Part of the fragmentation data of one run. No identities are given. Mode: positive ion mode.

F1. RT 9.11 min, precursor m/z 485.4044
85.1035[10.63]
121.0895[8.48]
128.0728[8.21]
137.0972[8.88]
140.1168[9.56]
149.1320[9.15]
175.1287[8.88]
189.1552[23.28]
189.1790[11.71]
255.2692[9.96]
271.1728[100.00]
272.1718[20.32]
341.2856[10.90]
427.1811[8.61]

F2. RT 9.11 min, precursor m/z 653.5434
87.0465[21.98]
147.1241[12.54]
153.1040[13.32]
255.2204[11.15]
263.1684[12.38]
297.1721[11.30]
309.1751[19.19]
356.3790[12.38]
383.3142[12.23]
411.3672[15.01]
594.9406[11.77]
636.5887[14.71]
637.6035[13.62]
653.5389[100.00]

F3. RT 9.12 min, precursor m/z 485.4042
95.0863[7.51]
97.1034[7.02]
124.0869[4.56]
125.0681[4.91]
135.1237[7.65]
189.1622[4.98]
254.1602[4.63]
255.2395[8.07]
271.1782[100.00]
272.1800[19.43]
285.2371[5.05]
465.3751[6.25]
471.6747[4.70]
482.4872[5.83]

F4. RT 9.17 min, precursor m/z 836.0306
117.0910[38.55]
175.1380[16.04]
227.2030[31.35]
233.1751[45.41]
253.8164[15.86]
255.2386[36.40]
283.2683[80.18]
291.2293[18.02]
314.2031[22.34]
543.9826[18.38]
603.4141[19.82]
808.0170[33.33]
833.6411[16.76]
836.0350[100.00]

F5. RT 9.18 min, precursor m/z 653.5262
117.0904[20.97]
143.0716[7.28]
173.1512[6.29]
175.1420[8.33]
231.1875[8.05]
232.1858[6.92]
255.2335[8.83]
356.3463[6.57]
411.3606[6.99]
636.5864[9.11]
650.6238[7.48]
651.5099[8.62]
651.5946[7.06]
653.5229[100.00]

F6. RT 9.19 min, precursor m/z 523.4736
83.0899[12.99]
93.0696[14.87]
95.0842[18.97]
133.0786[13.16]
137.1292[11.62]
227.0379[11.62]
249.9814[14.36]
262.2646[11.79]
270.2441[41.02]
272.2542[17.94]
282.2812[31.62]
300.2948[30.25]
504.4902[15.89]
523.4711[100.00]

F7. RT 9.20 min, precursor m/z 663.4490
175.1339[16.37]
327.0703[26.17]
327.1107[22.77]
383.1377[20.56]
439.2065[36.21]
495.2519[50.20]
496.2680[22.06]
551.2817[17.55]
551.3378[32.96]
552.3192[34.08]
607.3693[28.05]
607.3829[26.71]
607.4503[17.24]
663.4437[100.00]

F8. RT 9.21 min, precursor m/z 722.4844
327.0757[17.70]
383.1425[21.61]
439.2053[49.83]
440.2031[18.40]
495.2601[64.31]
496.2644[26.46]
497.2625[9.64]
551.3256[33.42]
552.3185[19.92]
607.3777[36.45]
608.3973[14.43]
663.4377[100.00]
664.4460[43.16]
665.4532[16.94]

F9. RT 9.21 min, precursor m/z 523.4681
99.1126[49.57]
135.0810[71.89]
247.1573[44.62]
255.1944[49.57]
268.2589[49.57]
268.2945[66.10]
270.2361[84.28]
270.2647[99.13]
282.2670[90.07]
282.2956[100.00]
283.2748[49.57]
339.2824[44.62]
459.3869[53.71]
504.4535[65.28]

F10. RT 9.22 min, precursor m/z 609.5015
99.0486[19.91]
161.0985[14.32]
169.1273[31.10]
177.1201[16.55]
241.2126[13.43]
260.1532[19.46]
271.1390[14.77]
359.1984[14.10]
401.3093[14.77]
447.3046[14.32]
553.4638[15.88]
588.5358[16.33]
606.5555[22.14]
609.5009[100.00]

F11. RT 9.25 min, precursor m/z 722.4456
327.0642[25.10]
383.1209[27.39]
439.1781[39.38]
439.2359[18.29]
440.1883[18.31]
495.2396[57.62]
495.3028[20.86]
496.2390[21.64]
551.3028[34.86]
607.3541[33.40]
607.4112[19.45]
663.4170[100.00]
664.4121[35.72]
664.5121[17.87]

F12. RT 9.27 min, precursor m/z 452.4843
101.0643[100.00]
121.1093[90.12]
135.0890[67.59]
160.1355[74.65]
200.2157[67.59]
228.2376[74.65]
235.1527[66.18]
239.2239[83.07]
256.2772[77.47]
276.2345[61.95]
277.1487[69.00]
297.1274[87.30]
450.1654[59.13]
450.3959[60.54]

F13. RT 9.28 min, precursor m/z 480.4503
85.0620[3.88]
87.0444[3.88]
124.0870[9.50]
151.1103[5.17]
177.1190[4.53]
226.2199[100.00]
227.2254[7.76]
244.2288[23.40]
245.2345[4.98]
246.2380[4.46]
252.1472[5.11]
254.2537[11.18]
256.2509[4.72]
480.4459[9.76]

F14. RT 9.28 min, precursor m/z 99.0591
98.9504[20.14]
99.0551[100.00]
99.0772[18.09]

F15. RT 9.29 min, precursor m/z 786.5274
123.0908[12.78]
124.0888[100.00]
327.0574[14.45]
439.1776[16.88]
495.2520[31.49]
496.2337[12.16]
551.3218[15.82]
551.3647[12.78]
607.3578[13.68]
607.4212[16.58]
663.4324[42.75]
663.5023[26.54]
664.4412[38.70]
664.5092[15.82]

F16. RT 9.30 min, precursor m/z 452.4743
124.0749[32.68]
133.0806[43.57]
197.1426[48.53]
200.1863[45.54]
200.2069[64.35]
201.2020[56.45]
277.1909[41.59]
285.1107[64.35]
308.2989[46.53]
331.1714[51.49]
354.3564[84.15]
355.0493[57.42]
407.3080[39.62]
450.5133[100.00]

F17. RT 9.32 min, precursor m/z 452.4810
97.0925[100.00]
107.0798[55.43]
142.0843[91.94]
207.2156[66.25]
219.0973[86.48]
237.1337[75.68]
239.1692[86.48]
240.1377[55.43]
396.2404[62.16]
417.2570[75.68]
434.2864[62.16]
437.3240[60.83]
450.1987[51.36]
450.4153[74.32]

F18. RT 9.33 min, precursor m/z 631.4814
125.0612[18.71]
136.0556[21.79]
162.0982[19.23]
187.1484[22.56]
273.1931[26.42]
299.2595[18.71]
301.2108[100.00]
301.2448[42.82]
302.1959[20.25]
313.2501[23.84]
375.2534[25.12]
613.5031[25.63]
613.5262[23.58]
614.4800[35.38]

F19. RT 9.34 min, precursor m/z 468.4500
212.1997[14.45]
212.2326[4.71]
226.2120[17.98]
240.2283[100.00]
241.2334[19.06]
242.2419[5.85]
244.2347[7.96]
254.2365[11.96]
255.2610[4.55]
258.2359[36.43]
258.2754[20.85]
259.2369[13.65]
268.2542[19.12]
286.2735[5.09]

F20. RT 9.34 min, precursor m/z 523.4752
113.0996[79.55]
125.1542[52.04]
135.1082[64.26]
173.0827[62.23]
177.1011[65.28]
197.1394[63.25]
205.2006[53.06]
221.1330[69.36]
230.1520[62.23]
329.2657[53.06]
341.2408[100.00]
372.2659[62.23]
521.4230[51.02]
521.4916[51.02]

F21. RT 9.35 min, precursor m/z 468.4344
137.1286[3.42]
155.1104[3.28]
161.1113[3.38]
212.2013[19.46]
226.2150[25.46]
240.2336[100.00]
241.2423[23.60]
244.2277[11.94]
254.2547[9.33]
258.2443[39.53]
259.2708[10.85]
268.2817[5.18]
283.1742[3.85]
286.2715[3.62]

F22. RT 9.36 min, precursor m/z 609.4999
83.0480[5.59]
169.1249[7.18]
175.1492[5.29]
195.1141[5.44]
227.1656[6.43]
233.1674[4.99]
235.1698[4.84]
249.1325[4.84]
253.1388[5.37]
270.2427[8.09]
407.3023[4.91]
528.5718[5.22]
607.4382[5.97]
609.5046[100.00]

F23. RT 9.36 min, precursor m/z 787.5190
87.0418[13.64]
124.0848[100.00]
124.1109[15.27]
125.0912[16.54]
495.2597[16.19]
607.3593[14.72]
663.3729[23.10]
663.4306[21.09]
663.4640[22.18]
663.5188[20.91]
664.4773[17.46]
784.6002[12.55]
785.5423[14.90]
787.5301[21.09]

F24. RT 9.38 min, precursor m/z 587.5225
125.0780[18.54]
175.1432[23.66]
183.2081[18.30]
227.1921[65.38]
228.2014[28.30]
241.2295[19.02]
255.2293[91.21]
256.2659[17.32]
259.9279[26.59]
269.2265[100.00]
269.2537[58.54]
270.2457[44.63]
291.2641[16.59]
297.2727[19.75]

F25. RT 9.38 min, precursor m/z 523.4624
87.0503[35.80]
112.1263[54.95]
125.1365[52.45]
151.0992[33.94]
217.1437[53.73]
217.1811[43.82]
223.0846[100.00]
249.8289[42.59]
251.0981[51.84]
251.1620[44.43]
255.2156[35.80]
267.1947[43.82]
269.2445[72.83]
505.4055[40.12]

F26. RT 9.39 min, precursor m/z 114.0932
86.0463[14.26]
114.0928[100.00]

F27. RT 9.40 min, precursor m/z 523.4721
137.0920[13.10]
183.0908[14.26]
198.1955[12.33]
201.1748[12.72]
215.1989[12.72]
237.2235[15.42]
271.1730[12.72]
281.0671[15.61]
283.1580[14.45]
503.3176[11.76]
521.2128[12.52]
521.4103[18.12]
521.4413[21.58]
523.4717[100.00]

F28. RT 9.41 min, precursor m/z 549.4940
85.1036[49.23]
179.1472[54.56]
219.1994[46.21]
254.2581[68.95]
268.3002[50.00]
282.2711[55.32]
283.2538[51.53]
294.3004[62.90]
296.2660[46.21]
296.2885[50.00]
297.2898[70.48]
299.2520[53.79]
300.2675[48.51]
308.3021[100.00]

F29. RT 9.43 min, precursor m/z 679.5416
101.0984[11.44]
115.1097[55.32]
116.1115[10.55]
117.0908[62.55]
173.1507[45.90]
175.1325[45.21]
231.1872[9.89]
233.1812[25.66]
291.2223[12.67]
291.2439[16.33]
349.2485[14.78]
619.3712[9.44]
677.3886[11.00]
679.5512[100.00]

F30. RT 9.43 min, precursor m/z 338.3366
93.0620[21.37]
99.0426[13.27]
107.0848[14.99]
139.1150[17.69]
145.1176[12.54]
169.0826[14.99]
183.1036[12.54]
183.1307[17.93]
211.1940[13.02]
219.1543[12.29]
254.2593[13.02]
277.2173[15.72]
322.2081[18.43]
338.3379[100.00]

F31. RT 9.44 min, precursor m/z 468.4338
117.0694[9.17]
124.0874[13.02]
197.1907[13.02]
211.1879[14.31]
226.2175[100.00]
227.2096[23.67]
227.2371[30.27]
240.2297[13.94]
244.2204[41.48]
244.2615[19.81]
254.2421[12.11]
327.2548[12.84]
421.3613[9.17]
430.1006[9.17]

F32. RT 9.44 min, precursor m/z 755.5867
117.0988[16.37]
157.1134[12.54]
157.1351[10.33]
175.1400[11.94]
228.1964[9.88]
235.1896[9.88]
255.2172[11.94]
256.2299[9.74]
284.2083[10.17]
284.2738[12.68]
312.2826[11.06]
752.5836[23.01]
753.6844[11.80]
755.5842[100.00]

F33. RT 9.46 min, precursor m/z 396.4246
124.0876[72.52]
128.1032[78.76]
135.1054[63.76]
143.0998[91.24]
155.0967[100.00]
159.1161[62.52]
178.1187[71.24]
199.0714[78.76]
239.1224[57.52]
255.1843[68.76]
275.2094[61.24]
285.2754[63.76]
339.2935[66.24]
394.3915[92.48]

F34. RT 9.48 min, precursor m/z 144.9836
103.9590[36.28]
104.0655[41.46]
121.9679[100.00]
131.9606[27.47]

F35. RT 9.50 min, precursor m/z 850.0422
117.0894[5.51]
175.1312[4.97]
175.9861[4.21]
203.1285[4.39]
233.1733[3.57]
245.9401[3.63]
319.9280[6.08]
543.9612[5.38]
563.9852[4.38]
655.9517[4.01]
675.9716[10.64]
807.9944[100.00]
808.9922[16.39]
850.0334[32.93]

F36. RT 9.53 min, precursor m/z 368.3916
117.0848[18.75]
124.0895[15.88]
125.1029[16.93]
139.1068[9.11]
197.0720[10.42]
241.1151[16.66]
243.2200[14.06]
265.2540[20.57]
273.2460[11.72]
331.2380[11.20]
350.1962[10.94]
350.3629[10.68]
351.2278[9.89]
368.3867[100.00]

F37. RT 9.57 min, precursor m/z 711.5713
113.0622[3.84]
115.1087[3.78]
173.1576[4.68]
175.1257[3.94]
181.1162[4.31]
227.1937[4.10]
231.1895[4.63]
290.1961[3.68]
291.2094[8.31]
325.2136[3.73]
369.2844[3.68]
708.6115[6.36]
709.6173[7.10]
711.5655[100.00]

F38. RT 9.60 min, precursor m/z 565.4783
118.0827[3.84]
225.0987[3.97]
254.1878[4.04]
255.2359[3.71]
282.2841[15.49]
283.2822[4.64]
299.3060[5.89]
309.2851[4.77]
310.2995[6.49]
313.2732[35.84]
327.3352[6.95]
550.5773[4.90]
562.4718[3.78]
565.4746[100.00]

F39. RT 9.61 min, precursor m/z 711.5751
87.0472[5.29]
97.1007[2.56]
117.0885[13.49]
173.1514[5.87]
175.1251[2.87]
203.1268[3.98]
233.1642[2.43]
241.2111[2.63]
283.2614[7.86]
285.2674[2.83]
350.2640[2.43]
428.1981[3.24]
709.5619[3.24]
711.5744[100.00]

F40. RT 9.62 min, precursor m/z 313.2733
111.0474[8.18]
158.8732[11.88]
180.1456[7.22]
189.1216[8.99]
191.1736[11.40]
252.1587[8.51]
257.1623[8.67]
268.1033[9.47]
270.2891[16.21]
271.0142[10.91]
275.2005[10.60]
276.2029[10.43]
311.0670[8.67]
313.2730[100.00]

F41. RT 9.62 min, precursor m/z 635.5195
158.1207[70.86]
169.2134[49.49]
225.1914[51.43]
254.2256[87.34]
255.1648[59.22]
272.2682[53.40]
282.2587[57.28]
288.1997[68.92]
307.2470[50.48]
311.2541[58.24]
323.2820[59.22]
355.2575[57.28]
625.4007[53.40]
633.5210[100.00]

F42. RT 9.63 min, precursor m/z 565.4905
169.0923[25.39]
267.2552[21.05]
281.3080[21.37]
282.2871[38.39]
299.3099[34.68]
309.3463[22.91]
310.3155[61.00]
311.3035[28.18]
311.3367[25.71]
312.3889[21.67]
313.2685[100.00]
327.2658[21.05]
549.4772[90.73]
550.5541[46.14]

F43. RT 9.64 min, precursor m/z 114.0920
114.0478[11.03]
114.0913[100.00]

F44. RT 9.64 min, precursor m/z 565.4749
227.2148[7.56]
255.2336[7.93]
281.3053[9.24]
282.2899[23.34]
283.2850[10.83]
299.3228[6.82]
309.3272[7.84]
310.3143[26.32]
311.2620[6.63]
313.2697[22.22]
342.2042[6.35]
343.2773[8.87]
550.5491[11.39]
565.4777[100.00]

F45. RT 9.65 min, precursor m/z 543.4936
95.0881[10.42]
121.0993[12.88]
122.1111[13.46]
153.1293[10.57]
227.2050[34.01]
245.1531[10.42]
255.2169[15.49]
255.2348[21.42]
269.2486[100.00]
273.1928[27.78]
283.2615[9.99]
287.2184[10.42]
301.2193[9.99]
543.4878[15.49]

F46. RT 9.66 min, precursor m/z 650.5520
121.1028[28.35]
227.1848[39.83]
227.2134[43.30]
233.1644[31.03]
255.2317[32.95]
318.2617[43.66]
334.2758[100.00]
335.2720[49.80]
339.2937[37.17]
402.3374[93.06]
647.3743[34.48]
647.4339[28.35]
648.4200[37.55]
648.5288[35.63]

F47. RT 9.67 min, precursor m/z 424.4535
95.0857[15.36]
99.0454[9.38]
99.0807[9.24]
149.1283[8.42]
195.1268[8.83]
199.0116[11.96]
201.1666[8.97]
215.1389[10.87]
217.2016[9.92]
235.0890[7.88]
251.0572[14.67]
271.2330[9.51]
295.1507[9.24]
424.4486[100.00]

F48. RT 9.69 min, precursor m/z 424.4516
95.0895[14.99]
138.0539[10.60]
175.1161[9.33]
180.9818[8.78]
195.1133[10.60]
198.1200[10.97]
198.9938[9.87]
223.1476[12.79]
249.1893[10.05]
292.2140[9.69]
345.2505[17.19]
407.2445[9.87]
407.2864[8.96]
424.4460[100.00]

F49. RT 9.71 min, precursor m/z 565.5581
281.2899[11.05]
281.3027[12.62]
282.2815[84.52]
283.2769[19.96]
299.2951[17.80]
299.3200[13.44]
309.3102[13.21]
310.3013[78.08]
311.3008[20.13]
311.3238[20.24]
327.3345[21.75]
328.3389[7.45]
563.5051[7.86]
565.5535[100.00]

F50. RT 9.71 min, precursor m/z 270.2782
119.1009[15.09]
169.1010[16.91]
171.0774[9.05]
177.1697[7.04]
181.0714[9.86]
185.1033[13.07]
235.1384[6.24]
240.2239[8.65]
251.1671[9.45]
251.2379[5.83]
253.1720[6.24]
270.2816[100.00]

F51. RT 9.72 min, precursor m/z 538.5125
83.0866[4.57]
239.2307[5.20]
282.2737[100.00]
283.2468[4.46]
283.2766[14.86]
296.2869[14.97]
299.3095[5.60]
300.2828[27.42]
310.3007[18.12]
311.3186[7.31]
328.3003[4.51]
520.4935[4.74]
536.5686[6.80]
538.5183[12.63]

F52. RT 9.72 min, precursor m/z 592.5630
175.1301[16.87]
250.2519[22.49]
262.2422[100.00]
263.2402[25.39]
280.2451[14.99]
310.3200[27.25]
311.2469[17.88]
311.3044[16.53]
339.2871[16.87]
339.3488[15.16]
574.5593[78.37]
574.6143[19.59]
575.4738[17.54]
575.5615[49.93]

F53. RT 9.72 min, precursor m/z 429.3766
145.1050[15.81]
163.1071[16.06]
165.0854[71.48]
169.0813[13.48]
171.1148[14.77]
193.1263[19.69]
195.1086[18.91]
197.1137[22.53]
209.1875[13.99]
298.2706[13.21]
321.2238[13.48]
345.2768[12.70]
427.2953[26.42]
429.3723[100.00]

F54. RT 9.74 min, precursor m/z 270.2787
128.1058[10.38]
165.0867[14.14]
177.1709[11.63]
183.0968[7.34]
185.0256[11.80]
234.1929[13.77]
253.1494[7.69]
270.2820[100.00]

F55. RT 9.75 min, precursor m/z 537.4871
93.0757[11.01]
109.1050[16.52]
183.1705[13.76]
211.0983[10.75]
281.2939[15.33]
282.2740[43.12]
284.2908[13.64]
299.3089[18.21]
300.2879[35.13]
310.3184[21.50]
328.3245[17.04]
371.1033[12.32]
481.2898[10.22]
537.4854[100.00]

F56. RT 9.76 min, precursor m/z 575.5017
85.0620[77.55]
97.0637[100.00]
137.0896[69.65]
211.2013[61.78]
219.2426[75.25]
227.2034[77.55]
245.2239[80.91]
255.2196[62.90]
269.2455[59.55]
275.1754[79.79]
297.2428[77.55]
339.2830[68.53]
513.4576[73.01]
538.5276[87.62]

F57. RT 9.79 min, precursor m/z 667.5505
102.1279[40.65]
110.0877[42.25]
221.1011[45.53]
236.0973[48.77]
248.2352[48.77]
250.2574[39.83]
252.2565[43.07]
255.2356[100.00]
284.2724[69.08]
298.2755[47.13]
359.0284[44.71]
465.3275[39.01]
477.3775[62.59]
581.9698[50.38]

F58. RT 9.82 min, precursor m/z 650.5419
95.0495[15.62]
175.1499[19.37]
196.1292[11.46]
203.1559[12.50]
209.1419[14.38]
227.1997[12.08]
281.0900[12.50]
283.2820[19.17]
328.2897[11.66]
334.2673[30.83]
335.2732[21.25]
402.3377[32.71]
423.3944[12.29]
650.5407[100.00]

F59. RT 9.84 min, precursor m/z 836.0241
227.1986[13.22]
227.9342[15.81]
228.9019[16.66]
229.1469[22.99]
319.2111[13.50]
319.9230[19.54]
399.0416[15.52]
461.9845[18.97]
523.9404[24.71]
543.9695[18.97]
655.9706[13.79]
807.9983[82.47]
809.9858[14.66]
836.0247[100.00]

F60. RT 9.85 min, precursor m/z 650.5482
163.1037[9.72]
223.1521[8.69]
239.1382[7.81]
275.2683[8.39]
334.2344[11.93]
334.2661[15.03]
337.1203[8.98]
402.3321[10.60]
403.3369[10.60]
404.3441[12.67]
413.1873[9.57]
422.9395[12.23]
648.4503[7.66]
650.5469[100.00]

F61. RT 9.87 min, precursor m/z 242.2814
95.0765[11.46]
139.1193[21.67]
221.1660[21.67]
223.1153[11.46]
224.1903[16.41]
242.2847[100.00]

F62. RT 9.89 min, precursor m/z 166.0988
108.0895[5.30]
111.0824[5.49]
113.0708[7.03]
124.0893[29.20]
166.0988[100.00]

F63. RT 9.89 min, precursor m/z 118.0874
117.0745[18.13]
118.0874[100.00]
118.3332[5.38]

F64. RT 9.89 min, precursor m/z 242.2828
241.0405[4.81]
241.0844[3.07]
242.1696[4.95]
242.2818[100.00]

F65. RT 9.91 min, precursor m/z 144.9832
85.0408[1.15]
103.9525[8.40]
121.9639[94.82]
122.9655[3.06]
123.9701[1.57]
131.9581[13.10]
144.9795[100.00]

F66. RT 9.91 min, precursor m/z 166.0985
124.0895[20.65]
125.0754[3.82]
148.0591[2.39]
149.0565[3.39]
149.0789[3.59]
166.1019[100.00]

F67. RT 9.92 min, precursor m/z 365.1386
118.0944[6.09]
158.9604[34.18]
159.9664[13.17]
226.9519[74.85]
227.0417[5.55]
227.9591[17.30]
228.9588[10.88]
243.0975[7.07]
262.2050[4.79]
268.0613[5.55]
284.8699[2.83]
309.0826[5.22]
309.2304[3.27]
365.1350[100.00]

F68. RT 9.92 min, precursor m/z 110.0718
100.9510[8.42]
110.0707[100.00]

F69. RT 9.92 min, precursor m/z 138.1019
98.0957[6.93]
138.1024[100.00]

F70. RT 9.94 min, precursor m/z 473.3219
158.9646[6.68]
173.1190[11.54]
179.0707[9.72]
189.0091[8.70]
200.0618[35.01]
232.8976[7.29]
244.8848[8.30]
268.1321[12.35]
299.2129[12.35]
330.8199[10.53]
334.8601[7.29]
428.1705[17.41]
435.0108[9.72]
473.3238[100.00]

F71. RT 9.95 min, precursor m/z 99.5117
79.0011[66.99]
87.0023[70.85]
88.0136[25.24]
90.9499[50.49]
97.0116[39.79]
98.0102[100.00]

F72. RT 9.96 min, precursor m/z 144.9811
98.9717[18.21]
102.9772[15.69]
114.9691[16.25]
116.9790[60.21]
117.9512[16.25]
117.9721[22.41]
117.9854[33.89]
119.9728[18.76]
121.9760[100.00]
125.9650[15.12]
127.9996[16.53]
131.9696[14.00]
135.9837[69.48]
144.9847[93.85]

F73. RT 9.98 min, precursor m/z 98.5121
87.0038[100.00]
87.0346[2.22]
88.0004[11.90]
90.9502[18.75]
96.9568[10.28]

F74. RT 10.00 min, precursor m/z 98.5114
78.0518[3.67]
78.0928[2.14]
87.0058[100.00]
88.0048[17.90]
90.9489[15.14]
96.0133[9.17]
97.0106[11.47]

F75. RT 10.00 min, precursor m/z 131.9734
86.1052[11.27]
107.9740[12.26]
113.9609[41.31]
114.9544[10.47]
117.9588[9.48]
121.9466[9.48]
121.9733[11.86]
122.9648[5.14]
124.9407[8.30]
131.9744[100.00]

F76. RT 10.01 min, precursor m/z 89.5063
77.9975[15.36]
87.0036[100.00]

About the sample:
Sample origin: Homo sapiens
Mass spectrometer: maXis
Preparation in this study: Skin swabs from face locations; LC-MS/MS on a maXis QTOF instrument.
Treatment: Colgate facial cleanser
Material: facial skin swab
Time: day 1, 8 hours after first use
Dataset: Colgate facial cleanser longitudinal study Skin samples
